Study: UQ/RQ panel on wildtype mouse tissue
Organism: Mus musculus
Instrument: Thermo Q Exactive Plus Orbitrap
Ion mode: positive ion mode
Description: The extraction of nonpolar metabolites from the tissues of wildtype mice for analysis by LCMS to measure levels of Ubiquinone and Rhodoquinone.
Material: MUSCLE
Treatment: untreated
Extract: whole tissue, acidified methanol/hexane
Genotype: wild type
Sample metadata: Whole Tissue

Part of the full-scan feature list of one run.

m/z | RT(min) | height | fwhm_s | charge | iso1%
716.558 | 6.26 | 2.3e4 | 36 | - | -
750.512 | 6.26 | 2.1e4 | 7 | - | -
633.509 | 6.26 | 2.0e4 | 31 | - | -
735.503 | 6.26 | 2.0e4 | 9 | - | -
947.707 | 6.27 | 4.7e4 | 18 | - | -
930.702 | 6.27 | 3.6e4 | 5 | - | -
843.721 | 6.27 | 3.2e4 | 7 | - | -
851.736 | 6.27 | 3.2e4 | 4 | - | -
691.488 | 6.27 | 2.3e4 | 10 | - | -
816.655 | 6.27 | 2.0e4 | 7 | - | -
854.731 | 6.27 | 1.9e4 | 12 | - | -
795.620 | 6.30 | 2.7e4 | 7 | - | -
848.630 | 6.30 | 2.2e4 | 22 | - | -
989.722 | 6.30 | 2.1e4 | 10 | - | -
879.623 | 6.31 | 4.7e4 | 8 | - | -
961.707 | 6.31 | 4.4e4 | 14 | - | -
631.473 | 6.31 | 4.3e4 | 55 | - | -
759.580 | 6.31 | 4.1e4 | 60 | - | -
650.434 | 6.31 | 3.8e4 | 17 | - | -
769.602 | 6.31 | 3.5e4 | 20 | - | -
783.595 | 6.31 | 3.4e4 | 4 | - | -
788.606 | 6.31 | 3.4e4 | 15 | - | -
796.537 | 6.31 | 3.2e4 | 66 | - | -
629.608 | 6.31 | 2.8e4 | 13 | - | -
758.594 | 6.31 | 2.6e4 | 26 | - | -
880.751 | 6.31 | 2.5e4 | 13 | - | -
796.644 | 6.31 | 2.5e4 | 4 | - | -
609.353 | 6.31 | 2.1e4 | 18 | - | -
950.679 | 6.32 | 4.0e4 | 3 | - | -
646.626 | 6.32 | 2.5e4 | 19 | - | -
977.698 | 6.32 | 2.4e4 | 9 | 1 | 68
749.530 | 6.32 | 2.1e4 | 4 | - | -
804.594 | 6.32 | 2.1e4 | 7 | - | -
960.717 | 6.32 | 2.1e4 | 15 | - | -
662.447 | 6.32 | 1.9e4 | 17 | - | -
676.441 | 6.33 | 3.5e4 | 5 | - | -
660.511 | 6.33 | 2.0e4 | 31 | - | -
753.500 | 6.35 | 3.5e4 | 34 | - | -
962.712 | 6.35 | 3.4e4 | 25 | - | -
699.411 | 6.35 | 3.1e4 | 6 | - | -
810.566 | 6.35 | 2.3e4 | 5 | - | -
707.485 | 6.35 | 2.2e4 | 5 | - | -
977.678 | 6.35 | 2.2e4 | 5 | - | -
768.602 | 6.35 | 1.9e4 | 12 | - | -
888.763 | 6.36 | 3.2e4 | 8 | - | -
964.731 | 6.36 | 2.5e4 | 7 | - | -
651.443 | 6.37 | 3.1e4 | 9 | - | -
702.403 | 6.37 | 2.9e4 | 10 | - | -
733.546 | 6.37 | 2.8e4 | 7 | - | -
824.680 | 6.37 | 2.0e4 | 17 | - | -
855.618 | 6.38 | 3.3e4 | 5 | - | -
848.781 | 6.38 | 2.7e4 | 6 | - | -
902.686 | 6.39 | 2.9e4 | 7 | - | -
843.715 | 6.40 | 4.7e4 | 14 | - | -
820.744 | 6.40 | 3.5e4 | 7 | - | -
688.531 | 6.40 | 2.7e4 | 9 | - | -
942.732 | 6.43 | 3.5e4 | 18 | - | -
771.624 | 6.44 | 2.9e4 | 6 | - | -
948.703 | 6.44 | 2.6e4 | 7 | - | -
810.566 | 6.44 | 1.9e4 | 4 | - | -
804.603 | 6.44 | 1.9e4 | 25 | - | -
829.614 | 6.46 | 4.0e4 | 26 | - | -
969.719 | 6.46 | 3.7e4 | 35 | - | -
972.746 | 6.46 | 3.6e4 | 25 | 1 | 82
771.609 | 6.46 | 3.2e4 | 38 | - | -
769.609 | 6.46 | 3.1e4 | 41 | - | -
800.566 | 6.46 | 3.1e4 | 9 | - | -
761.582 | 6.46 | 2.9e4 | 44 | - | -
629.621 | 6.46 | 2.8e4 | 22 | - | -
797.551 | 6.46 | 2.7e4 | 6 | - | -
960.713 | 6.46 | 2.0e4 | 3 | - | -
741.569 | 6.46 | 2.0e4 | 30 | - | -
890.651 | 6.47 | 4.6e4 | 146 | - | -
837.592 | 6.47 | 4.0e4 | 26 | - | -
757.597 | 6.47 | 4.0e4 | 55 | - | -
967.684 | 6.47 | 3.5e4 | 11 | 1 | 72
957.716 | 6.47 | 3.5e4 | 7 | 1 | 57
797.635 | 6.47 | 3.3e4 | 4 | - | -
737.543 | 6.47 | 3.3e4 | 10 | - | -
815.664 | 6.47 | 3.2e4 | 11 | - | -
792.554 | 6.47 | 2.8e4 | 10 | - | -
731.422 | 6.47 | 2.8e4 | 18 | - | -
691.495 | 6.47 | 2.7e4 | 8 | - | -
623.380 | 6.47 | 2.7e4 | 5 | - | -
674.502 | 6.47 | 2.6e4 | 30 | - | -
627.385 | 6.47 | 2.6e4 | 20 | 1 | 34
801.481 | 6.47 | 2.5e4 | 3 | - | -
862.613 | 6.47 | 2.4e4 | 11 | - | -
956.748 | 6.47 | 2.2e4 | 15 | - | -
733.546 | 6.47 | 2.2e4 | 7 | - | -
633.439 | 6.47 | 2.1e4 | 6 | - | -
964.722 | 6.47 | 2.1e4 | 17 | - | -
743.438 | 6.47 | 2.1e4 | 23 | - | -
860.693 | 6.47 | 2.0e4 | 9 | - | -
781.609 | 6.47 | 2.0e4 | 5 | 1 | 79
655.384 | 6.48 | 3.7e4 | 7 | - | -
853.602 | 6.48 | 2.9e4 | 14 | - | -
731.409 | 6.48 | 2.2e4 | 5 | - | -
762.563 | 6.48 | 2.0e4 | 32 | - | -
845.622 | 6.49 | 3.9e4 | 73 | 1 | 61
